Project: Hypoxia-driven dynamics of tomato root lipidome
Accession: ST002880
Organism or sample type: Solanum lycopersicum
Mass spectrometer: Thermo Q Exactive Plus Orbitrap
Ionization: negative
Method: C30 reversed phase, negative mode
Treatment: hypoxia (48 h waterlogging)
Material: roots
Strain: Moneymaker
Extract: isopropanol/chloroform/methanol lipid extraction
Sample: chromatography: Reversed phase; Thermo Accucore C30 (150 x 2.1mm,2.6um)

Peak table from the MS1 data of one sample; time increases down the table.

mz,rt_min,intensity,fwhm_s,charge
158.983,9.62,1.1e5,16,-
144.978,9.62,1.0e5,16,-
116.968,9.62,9.5e4,16,-
835.405,9.62,8.8e4,11,-
173.868,9.62,8.4e4,13,-
193.037,9.62,7.5e4,16,-
595.398,9.65,5.3e5,10,1
805.486,9.65,4.7e5,13,-
131.914,9.65,4.5e5,19,1
741.472,9.65,3.9e5,14,1
219.878,9.65,3.7e5,19,-
838.433,9.65,3.6e5,8,1
158.980,9.65,2.2e5,18,-
787.499,9.65,2.0e5,6,-
101.923,9.65,1.9e5,19,-
329.902,9.65,1.7e5,13,-
115.959,9.65,1.7e5,16,-
128.927,9.65,1.6e5,19,-
813.482,9.65,1.5e5,11,-
158.908,9.65,1.4e5,19,-
323.885,9.65,1.3e5,10,-
103.039,9.65,1.2e5,124,-
115.940,9.65,1.2e5,18,-
235.085,9.65,1.2e5,16,-
739.156,9.65,1.1e5,10,-
331.829,9.65,1.1e5,11,-
647.453,9.65,9.8e4,13,-
132.972,9.65,8.6e4,16,-
478.830,9.65,8.6e4,16,-
151.988,9.65,8.5e4,14,-
737.440,9.65,8.5e4,16,-
139.907,9.65,8.5e4,11,-
204.882,9.65,8.4e4,16,-
834.402,9.65,8.1e4,11,-
158.892,9.65,8.0e4,11,-
106.917,9.65,7.9e4,14,-
340.859,9.68,5.1e5,13,-
622.410,9.68,3.5e5,13,1
231.931,9.68,3.3e5,20,-
592.398,9.68,3.0e5,11,1
117.924,9.68,2.0e5,18,-
314.861,9.68,2.0e5,11,-
801.482,9.68,1.5e5,10,-
715.456,9.68,1.5e5,11,-
609.436,9.68,1.5e5,8,-
490.785,9.68,1.4e5,11,-
190.927,9.68,1.3e5,14,-
739.579,9.68,1.3e5,10,-
206.883,9.68,1.1e5,18,-
339.200,9.68,9.2e4,18,-
334.823,9.68,9.0e4,13,-
162.930,9.68,7.7e4,16,-
780.482,9.70,5.9e5,13,1
180.972,9.70,3.7e5,14,-
401.327,9.70,2.4e5,10,1
218.877,9.70,2.3e5,19,-
201.858,9.70,2.3e5,19,-
128.034,9.70,2.1e5,14,-
752.487,9.70,1.8e5,6,-
489.788,9.70,1.1e5,13,-
146.938,9.70,1.1e5,19,-
323.150,9.70,8.6e4,19,-
675.356,9.70,8.4e4,11,-
137.034,9.70,8.0e4,14,-
157.983,9.70,7.7e4,21,-
138.986,9.70,7.7e4,6,-
118.923,9.73,6.5e5,19,-
931.761,9.73,6.5e5,8,1
259.901,9.73,5.9e5,19,-
130.928,9.73,5.9e5,18,-
791.493,9.73,4.9e5,8,1
343.852,9.73,4.1e5,13,1
136.890,9.73,3.8e5,18,-
183.897,9.73,3.1e5,14,-
260.916,9.73,2.8e5,14,-
158.967,9.73,2.7e5,16,-
221.878,9.73,2.3e5,19,-
689.424,9.73,2.2e5,14,1
158.910,9.73,2.0e5,18,-
260.899,9.73,1.9e5,19,-
883.405,9.73,1.8e5,13,1
251.885,9.73,1.8e5,14,-
613.405,9.73,1.6e5,11,1
115.880,9.73,1.4e5,16,-
265.148,9.73,1.3e5,14,-
185.894,9.73,1.3e5,13,-
144.866,9.73,1.2e5,20,-
188.887,9.73,1.1e5,18,-
307.905,9.73,9.9e4,13,-
493.330,9.73,9.0e4,11,-
158.966,9.73,8.7e4,16,-
982.871,9.73,8.7e4,8,-
116.886,9.73,8.7e4,16,-
158.989,9.73,8.1e4,21,-
843.502,9.76,6.7e5,6,1
742.548,9.76,6.6e5,10,1
849.513,9.76,5.4e5,10,1
173.925,9.76,4.3e5,18,-
220.877,9.76,3.7e5,19,-
216.879,9.76,3.6e5,18,-
160.934,9.76,3.5e5,18,-
145.049,9.76,2.6e5,129,-
700.492,9.76,2.2e5,6,1
216.853,9.76,2.2e5,16,-
148.918,9.76,2.1e5,18,-
708.461,9.76,2.1e5,8,1
162.892,9.76,1.8e5,18,-
235.926,9.76,1.8e5,16,-
190.887,9.76,1.7e5,18,-
206.972,9.76,1.7e5,18,-
751.500,9.76,1.7e5,8,-
198.863,9.76,1.5e5,10,-
115.960,9.76,1.5e5,10,-
756.524,9.76,1.5e5,14,-
159.893,9.76,1.4e5,18,-
156.894,9.76,1.3e5,18,-
187.888,9.76,1.3e5,18,-
194.929,9.76,1.2e5,16,-
262.911,9.76,1.2e5,14,-
128.958,9.76,1.2e5,13,-
328.904,9.76,1.1e5,16,-
184.889,9.76,1.1e5,18,-
392.838,9.76,1.1e5,13,-
119.923,9.76,9.8e4,18,-
491.784,9.76,9.7e4,11,-
161.893,9.76,9.6e4,15,-
744.521,9.76,9.5e4,6,-
131.070,9.76,8.9e4,25,-
786.492,9.76,8.6e4,14,-
125.891,9.76,8.3e4,11,-
189.888,9.76,8.0e4,18,-
132.927,9.76,7.7e4,18,-
303.898,9.78,6.1e5,8,1
145.930,9.78,6.1e5,45,-
222.878,9.78,5.6e5,19,-
277.144,9.78,5.1e5,18,1
100.924,9.78,4.9e5,20,-
770.497,9.78,4.9e5,6,1
712.492,9.78,3.2e5,6,-
574.451,9.78,2.9e5,6,1
256.906,9.78,2.9e5,19,-
794.497,9.78,1.8e5,13,-
836.508,9.78,1.7e5,8,-
101.940,9.78,1.6e5,38,-
853.512,9.78,1.4e5,5,-
135.894,9.78,1.4e5,18,-
118.931,9.78,1.3e5,18,-
210.916,9.78,1.2e5,36,-
754.466,9.78,1.1e5,10,-
280.898,9.78,1.0e5,19,-
852.502,9.78,1.0e5,11,-
159.938,9.78,9.4e4,18,-
171.946,9.78,8.7e4,10,-
202.857,9.78,8.6e4,8,-
164.894,9.78,7.8e4,18,-
100.945,9.78,7.5e4,18,-
199.850,9.81,4.0e5,20,-
810.529,9.81,2.8e5,6,1
102.931,9.81,1.6e5,9,-
248.960,9.81,1.6e5,19,-
796.513,9.81,1.5e5,9,1
144.916,9.81,1.3e5,11,-
336.855,9.81,1.3e5,19,-
294.950,9.81,7.8e4,19,-
165.018,9.84,1.2e5,30,-
158.990,9.89,7.7e4,5,-
113.024,9.90,1.3e5,12,-
112.988,9.91,1.3e5,26,-
112.945,9.92,1.1e5,4,-
112.980,9.92,9.7e4,8,-
772.513,9.93,2.2e5,8,1
112.987,9.94,9.2e4,17,-
117.935,9.96,6.6e5,4,-
112.946,9.96,1.2e5,4,-
226.978,10.01,4.1e5,30,-
767.487,10.01,3.7e5,6,1
117.918,10.01,3.4e5,7,-
131.914,10.01,2.6e5,21,-
113.023,10.01,1.8e5,10,-
112.980,10.01,1.5e5,10,-
417.876,10.01,1.1e5,34,-
729.471,10.01,1.0e5,7,1
158.990,10.01,9.7e4,25,-
213.910,10.02,1.7e5,45,-
112.980,10.02,1.3e5,18,-
708.461,10.02,7.6e4,10,1
117.927,10.05,7.2e5,22,-
117.918,10.05,3.5e5,6,-
764.487,10.05,3.3e5,6,1
130.928,10.05,2.1e5,7,-
112.945,10.05,1.4e5,11,-
113.925,10.06,5.8e5,24,-
142.928,10.06,5.6e5,11,-
113.987,10.06,4.4e5,42,-
115.915,10.06,8.6e4,20,-
618.477,10.09,1.4e5,11,1
696.461,10.09,7.9e4,7,-
920.595,10.10,2.2e5,20,1
824.544,10.10,1.5e5,8,1
144.928,10.10,7.7e4,12,-
778.502,10.12,8.4e4,8,1
682.445,10.13,3.3e5,8,1
115.916,10.14,7.6e4,19,-
112.946,10.15,1.1e5,7,-
117.918,10.15,3.5e5,4,-
130.928,10.15,2.1e5,5,-
799.532,10.17,3.1e5,19,1
146.922,10.17,1.2e5,4,-
722.477,10.19,1.4e5,17,1
798.529,10.20,6.6e5,19,-
158.968,10.20,8.4e4,13,-
752.523,10.21,1.0e5,7,1
142.928,10.22,5.2e5,10,-
815.498,10.22,3.2e5,8,1
652.456,10.22,2.8e5,17,1
133.922,10.24,4.3e5,6,-
117.918,10.24,3.4e5,6,-
130.928,10.24,2.1e5,6,-
841.513,10.24,1.4e5,7,1
793.511,10.24,7.9e4,14,-
158.968,10.24,7.5e4,10,-
112.946,10.27,1.3e5,6,-
776.553,10.29,2.3e5,7,1
684.461,10.29,1.7e5,17,1
744.527,10.29,1.4e5,8,-
717.471,10.29,1.1e5,10,-
112.981,10.29,1.1e5,3,-
819.502,10.30,9.9e4,5,1
146.922,10.33,1.3e5,8,-
526.447,10.34,8.2e4,6,1
113.023,10.34,9.2e4,5,-
794.497,10.38,8.3e4,6,1
112.980,10.39,7.8e4,11,-
887.514,10.45,2.6e5,7,1
116.920,10.48,3.7e5,3,-
146.922,10.48,1.2e5,10,-
112.980,10.48,8.6e4,7,-
841.513,10.50,1.3e5,6,1
786.529,10.52,5.7e5,20,-
827.554,10.52,3.9e5,17,-
787.533,10.54,2.5e5,20,-
113.925,10.62,2.8e5,4,-
933.504,10.62,2.5e5,6,1
877.216,10.63,5.4e5,5,1
983.595,10.63,5.3e5,7,1
142.928,10.63,2.5e5,9,-
239.059,10.63,1.0e5,6,-
116.920,10.64,7.1e5,6,-
113.023,10.64,1.0e5,7,-
117.935,10.69,5.1e5,10,-
113.988,10.69,4.1e5,10,-
142.928,10.69,3.2e5,23,-
798.529,10.69,1.9e5,6,1
112.946,10.69,1.2e5,7,-
226.978,10.69,1.0e5,8,-
303.898,10.69,9.3e4,7,1
739.457,10.69,8.8e4,10,1
112.987,10.69,8.2e4,9,-
212.910,10.71,4.9e5,19,-
113.925,10.71,3.6e5,8,-
112.980,10.71,1.2e5,10,-
117.918,10.72,2.5e5,10,-
112.980,10.72,1.3e5,11,-
113.024,10.72,9.7e4,3,-
808.514,10.73,6.7e5,7,1
113.925,10.74,3.0e5,4,-
756.482,10.75,2.1e5,12,1
112.945,10.75,9.8e4,1,-
146.922,10.77,1.3e5,41,-
112.946,10.78,8.7e4,6,-
113.925,10.81,3.4e5,5,-
765.515,10.81,7.6e4,6,-
819.502,10.82,1.5e5,8,1
740.526,10.84,9.3e4,6,1
113.023,10.85,1.2e5,10,-
117.935,10.87,4.8e5,4,-
113.988,10.87,3.2e5,13,-
112.981,10.87,1.1e5,10,-
129.054,10.87,8.4e4,28,-
710.477,10.88,1.1e5,8,-
791.532,10.88,1.0e5,5,1
812.545,10.89,1.6e5,18,1
369.337,10.91,2.9e5,9,1
117.935,10.94,3.9e5,3,-
698.477,10.97,3.5e5,13,1
113.925,11.02,3.8e5,9,-
113.925,11.06,4.8e5,3,-
774.529,11.06,2.8e5,8,-
149.936,11.07,4.5e5,39,-
769.503,11.07,2.6e5,6,1
113.023,11.07,1.3e5,4,-
159.038,11.07,9.8e4,4,-
843.412,11.07,8.1e4,6,1
117.935,11.08,6.8e5,4,-
142.928,11.08,4.2e5,6,-
134.893,11.08,2.8e5,21,-
731.487,11.08,1.4e5,9,1
112.980,11.08,1.1e5,9,-
158.967,11.08,1.0e5,13,-
710.477,11.08,9.9e4,7,-
115.915,11.08,8.3e4,9,-
829.512,11.08,7.8e4,6,1
766.503,11.10,3.6e5,7,1
740.488,11.13,1.2e5,8,1
113.925,11.14,6.1e5,6,-
100.924,11.14,2.7e5,13,-
838.561,11.15,3.4e5,8,1
115.915,11.15,9.6e4,12,-
115.879,11.15,8.8e4,9,-
113.023,11.17,1.3e5,2,-
149.936,11.18,4.5e5,35,-
142.928,11.18,4.4e5,7,-
117.918,11.18,3.8e5,28,-
101.932,11.18,3.7e5,27,-
130.928,11.18,2.2e5,14,-
134.921,11.18,1.4e5,26,-
146.926,11.18,1.1e5,27,-
102.930,11.18,9.4e4,26,-
780.518,11.19,1.4e5,6,1
828.536,11.19,1.2e5,9,-
112.980,11.19,9.8e4,8,-
712.535,11.22,6.8e5,9,1
775.533,11.24,4.5e5,9,1
858.468,11.24,2.0e5,11,1
748.514,11.24,1.7e5,9,1
870.526,11.24,1.5e5,12,1
117.935,11.25,6.4e5,4,-
158.911,11.25,8.9e4,15,-
158.968,11.27,1.2e5,13,-
112.980,11.27,7.9e4,8,-
160.978,11.27,2.0e5,27,-
158.981,11.27,1.1e5,28,-
159.040,11.27,1.0e5,9,-
133.922,11.29,5.3e5,30,-
114.933,11.29,3.2e5,30,-
101.923,11.29,1.0e5,28,-
136.890,11.29,9.6e4,48,-
115.915,11.29,8.9e4,14,-
115.880,11.29,7.6e4,25,-
160.917,11.30,1.9e5,25,-
158.969,11.30,9.8e4,8,-
142.928,11.31,5.3e5,9,-
112.980,11.31,1.2e5,6,-
115.916,11.31,8.6e4,9,-
686.477,11.33,5.1e5,11,1
113.988,11.33,4.3e5,23,-
100.924,11.33,2.9e5,11,1
817.514,11.33,2.6e5,10,-
131.914,11.33,2.6e5,29,1
724.493,11.33,2.4e5,8,1
146.921,11.33,2.4e5,25,-
190.920,11.33,1.0e5,12,1
115.924,11.33,9.2e4,29,-
118.935,11.34,1.0e5,30,-
112.946,11.35,1.3e5,4,-
158.990,11.35,8.8e4,7,-
113.925,11.36,5.3e5,7,-
818.518,11.36,1.2e5,9,1
201.858,11.36,7.8e4,7,-
118.923,11.37,3.9e5,11,-
226.978,11.37,3.9e5,8,-
130.928,11.37,2.3e5,14,-
199.850,11.37,1.9e5,7,-
112.980,11.37,1.4e5,10,-
112.981,11.37,1.3e5,10,-
145.926,11.37,1.2e5,28,-
112.945,11.37,1.2e5,8,-
101.940,11.37,1.2e5,11,-
256.906,11.37,9.6e4,10,-
259.901,11.39,2.2e5,7,-
213.910,11.39,1.3e5,8,1
200.858,11.40,3.5e5,8,-
145.930,11.40,3.2e5,26,-
303.898,11.40,2.5e5,7,1
113.023,11.40,1.9e5,4,-
257.908,11.40,9.5e4,8,-
158.990,11.40,8.8e4,7,-
750.507,11.41,1.5e5,6,1
112.988,11.41,1.4e5,13,-
796.513,11.42,2.3e5,6,1
770.498,11.42,1.3e5,12,1
113.023,11.43,1.7e5,4,-
112.987,11.43,1.4e5,9,-
173.925,11.43,1.4e5,14,-
112.946,11.43,1.2e5,5,-
146.922,11.44,1.4e5,5,-
116.920,11.52,2.9e5,2,-
146.922,11.52,1.1e5,3,-
146.923,11.56,1.2e5,4,-
116.920,11.58,3.2e5,3,-
146.922,11.61,1.3e5,3,1
113.023,11.62,9.9e4,8,-
173.081,11.64,4.8e5,3,1
131.034,11.64,4.2e5,3,1
117.018,11.64,3.4e5,3,-
159.065,11.64,3.2e5,3,1
128.034,11.64,1.9e5,3,-
137.023,11.64,1.3e5,4,-
145.086,11.64,1.1e5,3,-
185.081,11.64,9.3e4,3,-
